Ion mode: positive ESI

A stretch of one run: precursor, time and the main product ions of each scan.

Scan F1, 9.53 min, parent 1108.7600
1108.762 119
1090.748 36
695.504 82
597.436 65
596.437 285
484.354 136
483.351 744
465.340 47
442.282 68
441.278 490
414.271 61
371.268 148
370.265 999
352.253 56
342.271 100
342.209 34
328.192 157
326.250 34
299.241 36
240.238 50
227.180 180
201.128 33
199.185 91
186.154 75
86.099 58

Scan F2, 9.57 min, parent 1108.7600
1108.764 84
695.505 66
597.441 55
596.435 275
484.355 135
483.350 736
465.340 45
442.282 70
441.278 439
414.267 46
371.268 135
370.265 999
352.254 49
342.271 92
342.207 36
328.192 148
326.252 40
299.240 46
240.238 60
227.181 196
199.185 124
186.153 79
86.099 69

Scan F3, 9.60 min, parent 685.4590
413.280 44
396.257 71
395.266 66
381.143 50
342.208 112
329.185 65
328.192 259
325.181 37
300.195 40
296.202 91
295.239 83
267.245 69
245.193 63
229.124 237
228.183 122
227.180 633
215.108 102
213.168 107
201.127 667
200.187 162
199.185 999
187.115 40
185.170 116
183.117 91
169.103 34
154.160 52
86.100 654
72.084 48

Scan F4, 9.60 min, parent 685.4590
441.281 50
395.266 39
342.212 62
328.193 173
296.204 63
267.245 110
253.236 42
246.184 33
245.193 40
230.127 37
229.123 154
227.180 429
215.109 87
213.164 61
202.131 87
201.128 416
200.189 99
199.185 999
187.115 61
185.170 85
183.119 92
154.162 81
86.100 528

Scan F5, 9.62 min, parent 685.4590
441.272 49
395.266 93
360.222 50
342.204 169
329.194 74
328.192 200
296.206 52
295.247 45
267.246 82
245.191 208
232.098 46
230.129 42
229.124 196
228.186 43
227.179 434
215.105 165
213.166 84
201.128 553
200.187 104
199.185 999
185.174 133
183.118 102
181.096 45
166.098 50
155.163 81
154.160 83
87.101 91
86.099 604

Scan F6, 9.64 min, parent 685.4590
545.385 58
545.314 48
515.205 61
354.328 76
342.222 56
328.190 236
296.203 70
279.181 62
267.249 71
245.190 104
229.122 193
228.182 104
227.205 56
227.179 480
215.109 61
202.132 56
201.130 480
199.186 999
187.110 50
185.166 174
183.116 127
169.101 55
159.082 71
140.144 64
121.019 62
109.105 52
87.103 70
86.099 830

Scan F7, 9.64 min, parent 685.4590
532.226 81
515.200 82
441.290 75
362.192 65
361.428 64
342.205 122
328.194 212
297.195 114
283.197 72
267.252 120
245.190 183
229.119 170
227.180 482
215.105 152
213.194 84
213.169 198
202.133 138
201.128 649
199.185 999
185.167 124
154.166 84
154.152 120
139.124 69
137.010 63
135.086 112
121.016 197
87.046 62
86.100 736

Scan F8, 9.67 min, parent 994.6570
671.439 231
568.406 180
554.377 217
456.322 161
455.316 468
442.285 113
441.280 653
437.307 411
423.270 105
419.296 110
413.303 137
396.263 118
395.274 146
346.205 109
343.234 109
342.227 999
328.191 599
324.222 743
283.209 126
283.172 107
231.174 183
229.124 296
227.181 622
213.164 122
201.128 422
199.185 519
185.171 128
86.099 589

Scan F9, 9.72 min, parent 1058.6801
1058.684 999
1030.691 8
946.604 27
945.595 67
833.523 7
832.509 20
815.505 12
814.500 41
743.517 7
742.518 17
721.457 17
708.448 12
707.441 47
595.363 6
594.354 20
481.275 7
463.260 12
391.274 6

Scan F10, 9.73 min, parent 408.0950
377.072 150
376.068 977
334.019 94
320.006 123
307.991 61
306.993 89
305.989 516
297.056 58
294.978 104
293.984 289
292.981 999
291.975 153
254.961 73
252.958 248
251.953 107
250.943 112
232.004 67
224.966 59
223.956 75
222.953 87
220.990 173
220.005 73
209.114 108
206.997 79
169.974 123
168.968 73
141.983 64
88.955 73

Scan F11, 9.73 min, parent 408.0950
378.063 142
377.071 228
376.067 999
334.022 107
320.001 152
306.992 79
305.989 425
294.977 148
293.989 280
293.970 61
292.981 855
291.975 226
263.977 69
253.961 82
252.961 279
251.951 182
250.948 98
232.003 94
223.957 83
222.950 103
220.988 149
209.116 99
206.996 59
178.976 90
169.976 117
141.981 77
139.966 71
88.954 100

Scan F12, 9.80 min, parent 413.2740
326.976 192
316.001 179
300.047 222
224.109 240
221.143 183
206.102 322
197.062 196
155.091 166
148.064 157
141.101 166
141.072 209
132.092 301
130.055 179
129.073 275
127.097 209
118.073 305
117.072 227
117.058 214
113.086 388
109.069 209
101.045 649
99.065 710
97.049 431
95.090 235
95.033 314
87.032 205
85.049 999
71.036 183

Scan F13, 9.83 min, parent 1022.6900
700.473 57
699.475 131
681.486 86
586.390 52
568.397 255
550.388 97
540.398 75
456.309 130
455.306 789
437.303 262
427.306 89
410.276 63
409.286 98
343.224 120
342.220 999
338.238 107
324.221 419
297.192 97
296.211 121
295.243 51
283.207 81
245.191 103
229.124 215
227.180 480
201.128 233
199.185 462
183.119 57
86.100 283

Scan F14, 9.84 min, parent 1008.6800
685.463 258
568.403 322
554.366 138
550.390 113
455.316 625
441.277 551
437.308 485
395.272 204
343.299 143
342.229 999
342.203 199
338.236 165
328.192 687
326.244 187
325.224 173
324.223 881
296.209 124
283.204 160
245.190 219
229.123 342
227.180 903
213.165 170
201.128 546
200.183 119
199.186 792
185.171 138
183.118 139
86.099 630

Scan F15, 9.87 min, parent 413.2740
373.024 144
345.174 153
306.130 144
267.145 144
220.115 335
217.193 279
207.122 214
197.139 353
185.116 153
145.108 186
128.063 172
116.054 627
115.099 218
113.083 999
111.124 172
111.069 283
107.084 325
101.042 400
99.066 548
97.056 274
95.033 223
89.043 279
85.052 730
84.079 153
77.006 246
75.031 232
69.076 223
65.041 274

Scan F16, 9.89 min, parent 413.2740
385.948 272
355.304 153
342.101 136
306.988 162
295.287 316
256.214 188
190.121 153
186.121 329
183.119 237
179.093 145
160.115 285
149.117 162
149.048 136
144.084 337
130.063 136
129.074 302
127.095 206
119.092 324
118.049 153
116.055 894
113.082 793
101.046 587
100.004 311
99.067 999
97.039 145
88.027 364
69.076 153
61.012 294

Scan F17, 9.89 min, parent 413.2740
372.251 214
305.987 199
297.304 184
248.097 214
219.186 245
215.087 311
208.109 484
205.125 168
201.129 199
185.140 184
179.096 178
171.014 204
165.074 209
151.031 296
126.088 999
116.054 255
113.081 382
111.128 194
111.118 290
111.062 831
109.066 214
101.043 357
99.067 917
98.062 178
97.052 602
95.050 316
85.047 884
79.004 367

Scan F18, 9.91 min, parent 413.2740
372.058 217
301.148 188
245.131 240
244.138 228
237.203 177
209.137 188
200.124 668
198.127 171
170.975 188
169.064 188
154.077 177
152.115 171
148.116 428
136.115 354
135.119 171
125.035 177
117.077 383
113.081 719
111.064 405
107.091 285
101.048 622
100.064 548
99.066 885
88.025 274
85.050 999
77.010 194
73.047 331
61.009 171

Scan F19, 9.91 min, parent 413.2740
322.114 249
314.961 177
308.305 272
265.227 166
201.120 147
193.105 200
189.175 155
188.101 143
157.104 204
154.090 170
144.075 162
143.088 151
133.005 253
122.010 140
114.082 140
113.082 999
111.068 200
101.042 275
99.067 738
97.053 532
96.094 211
95.031 177
94.060 185
88.023 260
85.051 132
83.088 207
79.003 166
61.012 256

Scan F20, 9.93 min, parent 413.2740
390.083 558
314.035 238
265.139 223
207.124 403
206.152 218
156.137 344
133.068 233
129.073 519
128.067 412
127.098 407
127.057 437
121.104 281
120.044 409
116.057 213
113.083 999
111.056 247
105.069 694
101.045 456
99.065 645
97.049 490
95.036 262
88.025 228
85.053 582
84.096 296
81.071 242
77.042 238
77.008 228
61.013 461

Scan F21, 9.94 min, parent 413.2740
346.314 172
315.001 94
255.152 97
240.173 102
226.200 216
226.150 102
194.122 102
193.101 224
179.076 141
167.115 141
143.094 196
135.083 152
130.069 102
129.075 158
127.100 174
116.060 122
113.083 315
111.047 141
109.068 100
107.085 199
101.046 484
100.071 138
99.066 999
97.050 307
88.018 141
85.046 351
77.040 125
58.071 169

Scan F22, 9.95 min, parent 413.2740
413.275 118
263.247 104
252.157 130
212.155 83
189.016 85
165.071 78
163.060 173
156.107 78
148.969 88
146.105 114
144.093 116
129.073 95
127.098 199
121.107 99
113.081 440
111.062 123
109.092 90
109.068 156
99.066 999
99.029 95
97.106 221
97.067 118
97.050 277
95.091 109
86.048 97
85.038 102
81.072 111
77.007 109

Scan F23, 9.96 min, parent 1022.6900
699.478 149
568.394 240
540.405 87
456.293 86
455.306 813
451.327 121
441.279 173
437.303 295
427.306 92
410.275 103
409.293 142
360.218 84
356.252 84
342.217 999
340.267 85
338.238 375
328.190 95
324.222 438
314.228 83
297.188 125
296.201 123
295.246 97
245.190 173
229.123 181
227.180 588
201.127 250
199.185 408
86.100 391

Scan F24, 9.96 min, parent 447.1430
413.156 71
407.117 84
406.116 317
392.082 103
391.086 220
390.083 999
364.101 153
348.036 132
334.020 203
320.006 116
306.991 85
305.989 377
294.979 68
293.984 148
292.979 423
291.972 153
266.977 38
252.959 135
251.951 65
224.963 44
220.990 44
169.976 41
145.105 51
141.982 85
131.088 45
105.072 86
93.073 44
91.057 60

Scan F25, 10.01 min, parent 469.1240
469.122 999
454.100 31
453.305 18
453.149 22
453.099 129
452.095 140
430.087 18
429.111 24
428.092 72
398.318 32
365.147 22
364.168 101
363.161 225
309.102 23
307.089 25
293.081 26
279.969 25
279.065 62
267.279 25
251.039 36
237.021 31
224.006 17
223.002 93
209.991 51
208.990 109
207.094 29
169.974 33
168.968 18

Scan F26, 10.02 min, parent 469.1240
469.125 999
454.093 27
453.092 41
452.093 284
436.103 20
428.096 65
365.166 19
364.165 61
363.163 90
345.161 18
321.123 20
307.102 44
293.088 20
265.078 18
265.048 42
251.031 25
250.027 24
225.003 35
224.012 18
223.012 30
223.001 23
222.991 20
211.008 35
209.996 46
193.061 20
119.089 19
91.059 19
84.080 23

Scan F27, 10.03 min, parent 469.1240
469.123 999
453.102 116
452.099 266
451.102 36
429.090 29
428.108 55
365.168 25
364.167 48
363.163 193
321.114 17
310.092 17
293.096 21
293.082 25
265.053 36
261.131 19
251.962 20
251.032 36
237.013 17
223.002 106
211.002 16
209.996 49
208.990 25
169.987 17
169.033 17
141.984 16
140.968 32
98.977 46
96.085 19

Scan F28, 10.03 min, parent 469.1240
469.124 999
454.093 53
453.102 86
452.098 245
430.101 41
429.093 29
428.082 52
414.149 26
376.191 45
364.166 83
363.299 17
363.159 119
321.107 40
308.105 22
307.100 25
293.074 46
279.070 42
265.055 69
237.017 21
223.002 44
211.995 22
211.006 19
209.991 37
208.989 57
183.095 21
183.006 58
162.132 24
103.058 26

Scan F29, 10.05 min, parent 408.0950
392.079 97
391.090 164
390.083 940
348.034 240
335.021 60
334.018 373
323.076 74
320.002 217
307.984 67
306.992 125
305.987 839
294.980 112
293.983 416
292.980 999
291.974 215
252.960 407
251.952 220
250.946 137
232.007 87
224.963 72
223.958 53
222.950 82
220.990 191
206.997 135
178.978 56
169.976 195
141.982 130
88.953 70

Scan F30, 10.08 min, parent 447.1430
413.154 83
408.106 43
407.116 42
406.115 229
392.078 123
391.086 194
390.082 999
365.118 42
364.102 147
348.036 149
334.019 186
320.004 116
307.986 40
306.994 70
305.988 323
294.979 45
293.986 147
292.979 479
291.971 102
252.961 107
251.952 68
224.964 42
220.989 44
169.977 67
145.104 62
143.089 48
141.978 67
105.074 61
